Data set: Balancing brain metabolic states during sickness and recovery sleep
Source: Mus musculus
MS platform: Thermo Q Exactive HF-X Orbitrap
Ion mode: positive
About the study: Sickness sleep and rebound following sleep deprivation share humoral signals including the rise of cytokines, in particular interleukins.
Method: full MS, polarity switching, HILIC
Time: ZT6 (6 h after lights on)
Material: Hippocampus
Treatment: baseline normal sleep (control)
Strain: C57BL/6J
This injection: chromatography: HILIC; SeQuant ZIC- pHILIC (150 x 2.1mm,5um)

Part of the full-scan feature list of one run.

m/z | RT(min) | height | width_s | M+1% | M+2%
212.0894 | 17.14 | 4.2e5 | 24 | - | -
104.0705 | 17.20 | 4.8e6 | 24 | - | -
124.0968 | 17.20 | 2.4e6 | 118 | - | -
136.0618 | 17.20 | 1.8e6 | 10 | - | -
176.9668 | 17.22 | 6.2e5 | 36 | - | -
193.9926 | 17.22 | 2.8e5 | 20 | - | -
308.0907 | 17.24 | 7.3e5 | 151 | - | -
352.9217 | 17.24 | 3.1e5 | 29 | - | -
176.9514 | 17.26 | 5.4e5 | 28 | - | -
550.8805 | 17.28 | 2.3e6 | 147 | - | -
726.8458 | 17.28 | 9.7e5 | 121 | - | -
217.9977 | 17.30 | 3.7e6 | 86 | - | -
135.1015 | 17.31 | 2.8e6 | 30 | - | -
212.0891 | 17.31 | 4.7e5 | 39 | - | -
176.9520 | 17.33 | 5.8e5 | 68 | - | -
176.9670 | 17.33 | 5.5e5 | 16 | - | -
130.0499 | 17.35 | 2.2e6 | 23 | - | -
98.9841 | 17.35 | 1.1e6 | 25 | - | -
177.9745 | 17.35 | 8.7e5 | 153 | - | -
212.0984 | 17.39 | 1.1e6 | 7 | - | -
194.0005 | 17.39 | 6.6e5 | 9 | - | -
196.0019 | 17.39 | 4.3e5 | 157 | - | -
212.1021 | 17.39 | 3.4e5 | 11 | - | -
195.0877 | 17.45 | 3.6e5 | 176 | - | -
176.9902 | 17.46 | 5.5e5 | 24 | - | -
130.0498 | 17.52 | 2.5e6 | 18 | - | -
352.9473 | 17.52 | 3.4e5 | 61 | - | -
158.9606 | 17.56 | 2.6e6 | 99 | - | -
124.0968 | 17.56 | 2.5e6 | 19 | - | -
88.2322 | 17.56 | 4.4e5 | 145 | - | -
88.2331 | 17.56 | 3.2e5 | 145 | - | -
374.9045 | 17.58 | 4.4e5 | 150 | - | -
118.0861 | 17.63 | 5.8e6 | 7 | - | -
104.0705 | 17.63 | 4.3e6 | 20 | - | -
354.9389 | 17.63 | 1.0e6 | 143 | - | -
352.9470 | 17.63 | 3.0e5 | 11 | - | -
86.0600 | 17.65 | 1.3e6 | 64 | - | -
214.0990 | 17.65 | 4.3e5 | 164 | - | -
212.1207 | 17.65 | 3.4e5 | 79 | - | -
194.0845 | 17.67 | 4.5e6 | 83 | - | -
122.0811 | 17.67 | 2.9e6 | 58 | - | -
176.9668 | 17.71 | 6.1e5 | 18 | - | -
193.9922 | 17.71 | 2.8e5 | 8 | - | -
536.8843 | 17.73 | 4.1e5 | 131 | - | -
352.9227 | 17.73 | 3.5e5 | 15 | - | -
212.0893 | 17.77 | 4.3e5 | 23 | - | -
352.9471 | 17.77 | 3.6e5 | 25 | - | -
176.9901 | 17.80 | 5.4e5 | 29 | - | -
728.8063 | 17.84 | 5.2e5 | 136 | - | -
124.0968 | 17.92 | 2.6e6 | 19 | - | -
239.9669 | 17.92 | 3.0e5 | 152 | - | -
195.0011 | 17.93 | 4.0e5 | 152 | - | -
104.0705 | 17.95 | 4.1e6 | 7 | - | -
118.0862 | 17.97 | 5.7e6 | 26 | - | -
213.0983 | 17.97 | 4.4e6 | 167 | - | -
114.0662 | 17.97 | 3.0e6 | 27 | - | -
171.1127 | 17.97 | 2.8e6 | 91 | - | -
214.0907 | 17.97 | 2.6e6 | 165 | - | -
136.0618 | 17.97 | 1.7e6 | 76 | - | -
176.9669 | 17.97 | 6.7e5 | 14 | - | -
352.9223 | 17.97 | 3.8e5 | 35 | - | -
193.9925 | 17.97 | 2.9e5 | 26 | - | -
148.0604 | 18.01 | 3.2e5 | 177 | - | -
135.1015 | 18.07 | 2.6e6 | 5 | - | -
132.1019 | 18.08 | 2.2e6 | 28 | - | -
212.0893 | 18.08 | 5.1e5 | 32 | - | -
104.0706 | 18.10 | 4.3e6 | 16 | - | -
122.0811 | 18.10 | 2.4e6 | 15 | - | -
130.0499 | 18.16 | 2.5e6 | 17 | - | -
415.9306 | 18.16 | 2.8e5 | 139 | - | -
552.8442 | 18.18 | 1.5e6 | 140 | - | -
704.8622 | 18.22 | 2.2e6 | 139 | - | -
176.9896 | 18.23 | 5.6e5 | 24 | - | -
98.9841 | 18.25 | 1.1e6 | 33 | - | -
550.8680 | 18.25 | 9.0e5 | 135 | 18 | -
217.1796 | 18.25 | 3.2e5 | 167 | - | -
104.0705 | 18.27 | 4.1e6 | 7 | 6 | -
176.9668 | 18.29 | 7.0e5 | 28 | - | -
212.0895 | 18.29 | 4.8e5 | 36 | - | -
98.9841 | 18.31 | 9.5e5 | 7 | - | -
352.9225 | 18.31 | 3.5e5 | 33 | - | -
193.9927 | 18.31 | 2.9e5 | 38 | - | -
118.0862 | 18.35 | 5.9e6 | 17 | - | -
122.0811 | 18.35 | 2.2e6 | 6 | - | -
880.8261 | 18.35 | 7.4e5 | 131 | - | -
176.9757 | 18.37 | 6.2e5 | 47 | - | -
352.9237 | 18.37 | 3.8e5 | 29 | - | -
369.9613 | 18.39 | 8.6e5 | 148 | - | -
194.0844 | 18.40 | 4.5e6 | 23 | - | -
176.9651 | 18.40 | 3.3e5 | 7 | - | -
124.0869 | 18.42 | 7.0e5 | 12 | - | -
212.1010 | 18.42 | 4.5e5 | 79 | - | -
104.0705 | 18.44 | 5.3e6 | 16 | - | -
114.0662 | 18.44 | 3.3e6 | 8 | - | -
135.1015 | 18.44 | 3.0e6 | 26 | - | -
124.0968 | 18.44 | 2.8e6 | 120 | - | -
115.0753 | 18.44 | 1.2e6 | 277 | 8 | -
111.0804 | 18.44 | 3.8e5 | 261 | - | -
904.7709 | 18.48 | 3.9e5 | 118 | - | -
122.0811 | 18.50 | 2.4e6 | 9 | - | -
130.0498 | 18.52 | 2.8e6 | 15 | - | -
352.9475 | 18.52 | 3.2e5 | 52 | - | -
158.9606 | 18.54 | 2.7e6 | 17 | - | -
132.1019 | 18.55 | 2.1e6 | 17 | - | -
98.9841 | 18.55 | 1.2e6 | 41 | - | -
178.9753 | 18.55 | 1.0e6 | 155 | - | -
104.0705 | 18.59 | 3.8e6 | 5 | - | -
86.0600 | 18.59 | 1.3e6 | 382 | - | -
353.9380 | 18.59 | 1.1e6 | 143 | - | -
530.9028 | 18.59 | 2.9e5 | 132 | - | -
135.1015 | 18.61 | 2.6e6 | 16 | - | -
212.0899 | 18.61 | 4.4e5 | 5 | - | -
257.9774 | 18.63 | 4.3e5 | 155 | - | -
726.8307 | 18.63 | 2.6e5 | 25 | - | -
904.7842 | 18.63 | 2.6e5 | 30 | - | -
529.9022 | 18.65 | 3.1e5 | 136 | - | -
193.9930 | 18.67 | 2.9e5 | 44 | - | -
104.0705 | 18.69 | 4.3e6 | 14 | - | -
194.0030 | 18.70 | 2.6e5 | 67 | - | -
130.0498 | 18.72 | 2.6e6 | 10 | 6 | -
392.9146 | 18.72 | 2.7e5 | 143 | - | -
158.9606 | 18.74 | 2.4e6 | 14 | - | -
129.0909 | 18.74 | 9.8e5 | 352 | - | -
552.8566 | 18.78 | 1.4e6 | 89 | - | -
728.8225 | 18.78 | 6.5e5 | 56 | - | -
239.1388 | 18.80 | 2.9e6 | 177 | - | -
176.9527 | 18.80 | 5.7e5 | 23 | - | -
393.9195 | 18.80 | 4.4e5 | 87 | - | -
352.9228 | 18.80 | 3.5e5 | 18 | - | -
194.0844 | 18.82 | 4.5e6 | 18 | - | -
122.0811 | 18.82 | 2.5e6 | 24 | - | -
176.9670 | 18.82 | 6.7e5 | 37 | - | -
212.0892 | 18.82 | 4.9e5 | 27 | - | -
176.9676 | 18.84 | 5.9e5 | 14 | - | -
212.0901 | 18.84 | 4.3e5 | 16 | - | -
352.9232 | 18.84 | 3.1e5 | 17 | - | -
212.0688 | 18.86 | 3.1e5 | 52 | - | -
193.9929 | 18.86 | 2.5e5 | 21 | - | -
158.9606 | 18.87 | 2.3e6 | 16 | - | -
259.9662 | 18.87 | 6.4e5 | 118 | - | -
176.9904 | 18.87 | 5.6e5 | 24 | - | -
113.0597 | 18.87 | 3.2e5 | 364 | - | -
176.9916 | 18.89 | 3.0e5 | 15 | - | -
118.0862 | 18.91 | 5.2e6 | 6 | - | -
104.0705 | 18.91 | 3.9e6 | 14 | - | -
135.1015 | 18.91 | 2.6e6 | 12 | - | -
176.0554 | 18.91 | 7.4e5 | 87 | - | -
176.9739 | 18.93 | 1.0e6 | 7 | - | -
212.0984 | 18.93 | 9.2e5 | 5 | - | -
194.0007 | 18.93 | 5.8e5 | 5 | - | -
176.9765 | 18.93 | 5.2e5 | 6 | - | -
212.1018 | 18.93 | 3.8e5 | 3 | - | -
235.9662 | 18.95 | 1.5e6 | 115 | - | -
376.8927 | 18.97 | 1.1e6 | 102 | - | -
130.0498 | 18.99 | 2.8e6 | 7 | - | -
176.9891 | 18.99 | 3.8e5 | 15 | - | -
114.0662 | 19.01 | 3.2e6 | 36 | - | -
213.0947 | 19.01 | 3.6e5 | 157 | - | -
394.8909 | 19.04 | 8.2e5 | 146 | - | -
212.0707 | 19.04 | 3.8e5 | 123 | - | -
135.1015 | 19.06 | 2.4e6 | 6 | - | -
411.9174 | 19.06 | 4.0e5 | 129 | - | -
574.8258 | 19.06 | 3.3e5 | 20 | - | -
574.8388 | 19.06 | 2.7e5 | 141 | - | -
118.0862 | 19.08 | 4.9e6 | 15 | - | -
119.0395 | 19.08 | 4.8e5 | 32 | - | -
271.9747 | 19.08 | 3.0e5 | 33 | - | -
123.0403 | 19.10 | 4.5e5 | 165 | - | -
396.8987 | 19.10 | 4.1e5 | 22 | - | -
212.1197 | 19.10 | 3.3e5 | 6 | - | -
143.0396 | 19.12 | 4.4e5 | 37 | - | -
212.0892 | 19.12 | 3.8e5 | 21 | - | -
212.0902 | 19.12 | 3.7e5 | 6 | - | -
253.9643 | 19.12 | 3.2e5 | 96 | - | -
398.8747 | 19.12 | 2.7e5 | 52 | - | -
104.0705 | 19.16 | 4.2e6 | 17 | - | -
136.0216 | 19.16 | 1.2e6 | 121 | - | -
416.8728 | 19.16 | 2.9e5 | 23 | - | -
194.0845 | 19.18 | 4.0e6 | 13 | - | -
122.0811 | 19.18 | 2.5e6 | 39 | - | -
136.0618 | 19.18 | 1.6e6 | 90 | - | -
220.9350 | 19.18 | 8.4e5 | 17 | - | -
236.9089 | 19.18 | 2.7e5 | 18 | - | -
374.8942 | 19.18 | 2.6e5 | 21 | - | -
135.1015 | 19.20 | 2.5e6 | 29 | - | -
220.1331 | 19.21 | 3.4e5 | 13 | - | -
365.2066 | 19.21 | 2.9e5 | 15 | - | -
276.1956 | 19.23 | 5.7e6 | 13 | 16 | -
223.0635 | 19.23 | 1.2e6 | 11 | - | -
234.1851 | 19.23 | 6.7e5 | 13 | 16 | -
201.1484 | 19.23 | 4.1e5 | 10 | - | -
488.3940 | 19.25 | 4.0e6 | 10 | 26 | 4
310.2009 | 19.25 | 2.6e5 | 13 | - | -
161.0960 | 19.27 | 6.9e5 | 16 | 12 | -
276.9302 | 19.27 | 6.1e5 | 19 | - | -
236.9378 | 19.27 | 3.9e5 | 147 | - | -
254.9482 | 19.29 | 6.5e5 | 118 | - | -
355.2838 | 19.31 | 4.6e6 | 11 | 20 | 2
327.2526 | 19.31 | 3.9e6 | 11 | 18 | -
194.0845 | 19.31 | 3.1e6 | 11 | - | -
132.1019 | 19.31 | 2.9e6 | 52 | - | -
663.4528 | 19.31 | 1.6e6 | 9 | 41 | 12
228.1957 | 19.31 | 1.1e6 | 13 | 12 | -
680.4793 | 19.31 | 4.0e5 | 9 | 59 | -
447.3463 | 19.31 | 3.8e5 | 10 | 30 | -
172.1695 | 19.31 | 3.4e5 | 14 | - | -
121.0284 | 19.31 | 2.8e5 | 16 | - | -
544.4566 | 19.33 | 4.8e6 | 11 | 31 | 5
383.3150 | 19.33 | 1.1e6 | 13 | 23 | -
224.2007 | 19.33 | 7.2e5 | 11 | - | -
419.3149 | 19.33 | 4.4e5 | 13 | 33 | -
310.3099 | 19.33 | 4.0e5 | 10 | 27 | -
275.1750 | 19.33 | 3.9e5 | 11 | - | -
284.2945 | 19.33 | 3.3e5 | 14 | - | -
321.3147 | 19.33 | 2.6e5 | 9 | - | -
647.4579 | 19.35 | 1.5e6 | 9 | 41 | 11
247.1803 | 19.35 | 1.4e6 | 10 | 15 | -
233.1898 | 19.35 | 1.3e6 | 8 | 15 | -
250.1799 | 19.35 | 6.4e5 | 11 | - | -
228.2320 | 19.35 | 5.5e5 | 10 | - | -
191.0854 | 19.35 | 5.2e5 | 10 | 21 | -
249.1959 | 19.35 | 4.3e5 | 10 | - | -
282.2787 | 19.35 | 4.1e5 | 10 | - | -
219.0473 | 19.35 | 4.1e5 | 10 | - | -
200.2007 | 19.35 | 3.8e5 | 9 | - | -
256.2631 | 19.35 | 3.4e5 | 8 | - | -
222.1851 | 19.35 | 2.9e5 | 10 | - | -
191.1429 | 19.35 | 2.7e5 | 9 | - | -
186.1852 | 19.35 | 2.6e5 | 10 | - | -
572.4878 | 19.37 | 1.1e6 | 9 | 27 | -
236.0738 | 19.37 | 2.8e5 | 13 | - | -
205.1586 | 19.37 | 2.7e5 | 15 | - | -
250.9875 | 19.39 | 9.7e5 | 10 | - | -
122.0963 | 19.39 | 5.1e5 | 14 | - | -
268.0140 | 19.39 | 2.9e5 | 10 | - | -
124.0869 | 19.41 | 2.0e6 | 17 | - | -
311.1637 | 19.41 | 2.8e5 | 11 | - | -
128.1069 | 19.42 | 4.4e6 | 11 | - | -
144.9821 | 19.42 | 2.1e6 | 30 | 4 | 46
194.0845 | 19.46 | 2.3e6 | 13 | - | -
195.1128 | 19.48 | 4.1e5 | 13 | - | -
194.0845 | 19.69 | 2.0e6 | 10 | - | -
202.1801 | 19.71 | 5.2e5 | 51 | - | -
88.0757 | 19.73 | 5.7e6 | 5 | - | -
239.1389 | 19.73 | 2.8e6 | 44 | - | -
135.1015 | 19.73 | 2.5e6 | 13 | - | -
124.0870 | 19.89 | 3.3e6 | 30 | - | -
876.8007 | 19.90 | 3.1e5 | 39 | 70 | 26
902.8162 | 19.92 | 1.2e6 | 38 | 67 | 23
88.0757 | 19.96 | 6.0e6 | 14 | - | -
128.1069 | 20.13 | 4.6e6 | 9 | - | -
112.0869 | 20.27 | 3.1e5 | 5 | - | -
124.0870 | 20.29 | 4.7e6 | 6 | - | -
128.1070 | 20.35 | 5.5e6 | 7 | - | -
88.0757 | 20.35 | 5.5e6 | 8 | - | -
239.1388 | 20.37 | 3.3e6 | 17 | - | -
194.0845 | 20.38 | 1.4e6 | 33 | - | -
88.0756 | 20.40 | 5.8e6 | 8 | - | -
124.0869 | 20.42 | 5.5e6 | 14 | - | -
113.0709 | 20.48 | 7.8e5 | 7 | - | -
98.0713 | 20.52 | 1.6e6 | 5 | - | -
101.0709 | 20.52 | 5.3e5 | 5 | - | -
140.0818 | 20.52 | 5.0e5 | 5 | - | -
110.0712 | 20.52 | 4.7e5 | 5 | - | -
112.0869 | 20.52 | 4.6e5 | 5 | - | -
84.0556 | 20.52 | 4.2e5 | 5 | - | -
97.0760 | 20.52 | 3.2e5 | 7 | - | -
126.0662 | 20.52 | 2.7e5 | 6 | - | -
122.0712 | 20.52 | 2.7e5 | 5 | - | -
239.1388 | 20.60 | 3.7e6 | 10 | - | -
85.0760 | 20.71 | 1.4e6 | 5 | - | -
98.0713 | 20.71 | 4.7e5 | 5 | - | -
114.0662 | 20.79 | 3.5e6 | 118 | - | -
85.0760 | 20.85 | 1.5e6 | 5 | - | -
110.0713 | 20.85 | 3.5e5 | 5 | - | -
76.0393 | 20.85 | 2.8e5 | 5 | - | -
84.0556 | 20.85 | 2.7e5 | 8 | - | -
239.1388 | 20.96 | 4.2e6 | 25 | - | -
194.0845 | 20.96 | 1.4e6 | 11 | - | -
135.1015 | 21.02 | 2.7e6 | 83 | - | -
112.0869 | 21.04 | 3.1e5 | 8 | - | -
85.0760 | 21.06 | 9.6e5 | 6 | - | -
239.1388 | 21.17 | 4.5e6 | 16 | - | -
136.0216 | 21.21 | 1.1e6 | 92 | - | -
113.0709 | 21.21 | 7.4e5 | 5 | - | -
98.0713 | 21.21 | 5.4e5 | 8 | - | -
84.0556 | 21.21 | 3.3e5 | 8 | - | -
125.0709 | 21.25 | 3.3e6 | 58 | - | -
135.1015 | 21.25 | 2.7e6 | 10 | - | -
104.0705 | 21.25 | 2.0e6 | 16 | - | -
85.0760 | 21.27 | 1.8e6 | 5 | - | -
110.0713 | 21.27 | 4.3e5 | 5 | - | -
194.0845 | 21.32 | 1.5e6 | 10 | - | -
114.0662 | 21.36 | 3.3e6 | 83 | - | -
125.0709 | 21.46 | 3.5e6 | 28 | - | -
239.1388 | 21.55 | 4.9e6 | 16 | - | -
194.0845 | 21.55 | 1.7e6 | 17 | - | -
98.0712 | 21.55 | 1.0e6 | 5 | - | -
85.0760 | 21.55 | 5.7e5 | 5 | - | -
85.0760 | 21.63 | 1.8e6 | 3 | - | -
98.0713 | 21.63 | 1.7e6 | 5 | - | -
83.0603 | 21.63 | 1.4e6 | 55 | 4 | -
99.0553 | 21.63 | 7.7e5 | 5 | - | -
112.0869 | 21.63 | 6.5e5 | 5 | - | -
110.0713 | 21.63 | 6.1e5 | 5 | - | -
113.0709 | 21.63 | 6.1e5 | 5 | - | -
140.0818 | 21.63 | 4.5e5 | 5 | - | -
84.0556 | 21.63 | 4.0e5 | 6 | - | -
97.0760 | 21.63 | 3.1e5 | 6 | - | -
126.0662 | 21.63 | 2.8e5 | 5 | - | -
87.0553 | 21.63 | 2.6e5 | 5 | - | -
239.1389 | 21.67 | 4.8e6 | 11 | - | -
85.0760 | 21.73 | 1.6e6 | 5 | - | -
194.0845 | 21.74 | 1.7e6 | 10 | - | -
166.0975 | 21.80 | 1.1e6 | 173 | - | -
85.0760 | 21.86 | 7.3e5 | 5 | - | -
98.0712 | 21.94 | 9.8e5 | 5 | - | -
112.0869 | 21.94 | 7.2e5 | 5 | - | -
85.0760 | 21.94 | 5.2e5 | 5 | - | -
110.0712 | 21.94 | 4.2e5 | 5 | - | -
97.0760 | 21.94 | 3.5e5 | 5 | - | -
171.1127 | 22.01 | 3.2e6 | 68 | - | -
194.0845 | 22.01 | 1.8e6 | 16 | - | -
85.0760 | 22.01 | 1.7e6 | 6 | - | -
103.0865 | 22.01 | 4.5e5 | 7 | - | -
239.1389 | 22.20 | 4.9e6 | 10 | - | -
85.0760 | 22.20 | 1.2e6 | 5 | - | -
194.0845 | 22.34 | 2.0e6 | 13 | - | -
239.1388 | 22.49 | 4.7e6 | 23 | - | -
194.0845 | 22.51 | 2.1e6 | 10 | - | -
85.0760 | 22.53 | 1.1e6 | 6 | - | -
98.0713 | 22.53 | 6.0e5 | 5 | - | -
103.0866 | 22.53 | 3.9e5 | 6 | - | -
114.0662 | 22.57 | 3.0e6 | 10 | - | -
104.1069 | 22.57 | 8.2e5 | 10 | - | -
194.0845 | 22.59 | 2.1e6 | 5 | - | -
104.0705 | 22.68 | 3.2e6 | 52 | - | -
85.0760 | 22.68 | 1.3e6 | 5 | - | -
112.0868 | 22.68 | 5.1e5 | 5 | - | -
239.1388 | 22.70 | 4.8e6 | 18 | - | -
135.1015 | 22.70 | 3.0e6 | 102 | - | -
114.0662 | 22.72 | 2.7e6 | 60 | - | -
194.0845 | 22.72 | 2.3e6 | 8 | - | -
194.0845 | 22.78 | 2.3e6 | 5 | - | -
98.0713 | 22.85 | 6.4e5 | 5 | - | -
84.0556 | 22.85 | 4.3e5 | 5 | - | -
126.0662 | 22.85 | 2.6e5 | 5 | - | -
194.0845 | 22.87 | 2.4e6 | 6 | - | -
124.0970 | 22.93 | 1.2e6 | 8 | - | -
239.1389 | 23.03 | 4.8e6 | 22 | - | -
125.0709 | 23.03 | 3.6e6 | 92 | - | -
135.1016 | 23.10 | 3.1e6 | 26 | - | -
194.0845 | 23.14 | 2.7e6 | 22 | - | -
85.0760 | 23.16 | 1.2e6 | 5 | - | -
111.0917 | 23.20 | 2.6e5 | 9 | - | -
85.0760 | 23.24 | 3.1e6 | 5 | - | -
98.0713 | 23.24 | 1.5e6 | 5 | - | -
112.0869 | 23.24 | 1.0e6 | 8 | - | -
110.0713 | 23.24 | 8.5e5 | 7 | - | -
126.1026 | 23.24 | 7.9e5 | 7 | - | -
103.0866 | 23.24 | 7.5e5 | 8 | - | -
84.0556 | 23.24 | 6.1e5 | 5 | - | -
140.0818 | 23.24 | 6.1e5 | 8 | - | -
97.0760 | 23.24 | 4.6e5 | 8 | - | -
122.0713 | 23.24 | 4.2e5 | 9 | - | -
151.0979 | 23.24 | 3.7e5 | 8 | - | -
76.0393 | 23.24 | 3.3e5 | 11 | - | -
137.0822 | 23.24 | 3.1e5 | 8 | - | -
87.0553 | 23.24 | 2.8e5 | 5 | - | -
136.0869 | 23.24 | 2.8e5 | 8 | - | -
153.1135 | 23.24 | 2.7e5 | 6 | - | -
130.1590 | 23.29 | 1.8e6 | 89 | - | -
118.0862 | 23.31 | 1.3e6 | 21 | - | -
239.1390 | 23.33 | 4.5e6 | 7 | - | -
194.0846 | 23.39 | 2.8e6 | 8 | - | -
85.0760 | 23.41 | 1.9e6 | 6 | - | -
103.0866 | 23.41 | 6.0e5 | 8 | - | -
98.0713 | 23.56 | 1.0e6 | 6 | - | -
85.0760 | 23.60 | 9.6e5 | 11 | - | -
112.0869 | 23.67 | 6.2e5 | 6 | - | -
110.0712 | 23.67 | 4.0e5 | 5 | - | -
126.1025 | 23.67 | 3.2e5 | 3 | - | -
122.0712 | 23.67 | 3.1e5 | 7 | - | -
97.0760 | 23.67 | 2.6e5 | 11 | - | -
114.0662 | 23.73 | 2.6e6 | 34 | - | -
98.0712 | 23.77 | 1.3e6 | 5 | - | -
112.0869 | 23.77 | 7.9e5 | 7 | - | -
140.0818 | 23.77 | 7.6e5 | 6 | - | -
84.0556 | 23.77 | 6.7e5 | 7 | - | -
113.0709 | 23.77 | 6.6e5 | 6 | - | -
123.0665 | 23.77 | 5.9e5 | 7 | - | -
110.0713 | 23.77 | 5.7e5 | 7 | - | -
137.0822 | 23.77 | 5.5e5 | 7 | - | -
122.0712 | 23.77 | 5.2e5 | 6 | - | -
126.0662 | 23.77 | 4.2e5 | 5 | - | -
165.0771 | 23.77 | 3.8e5 | 7 | - | -
138.0662 | 23.77 | 3.3e5 | 6 | - | -
136.0869 | 23.77 | 3.3e5 | 9 | - | -
125.0821 | 23.77 | 3.1e5 | 10 | - | -
156.0767 | 23.77 | 3.0e5 | 6 | - | -
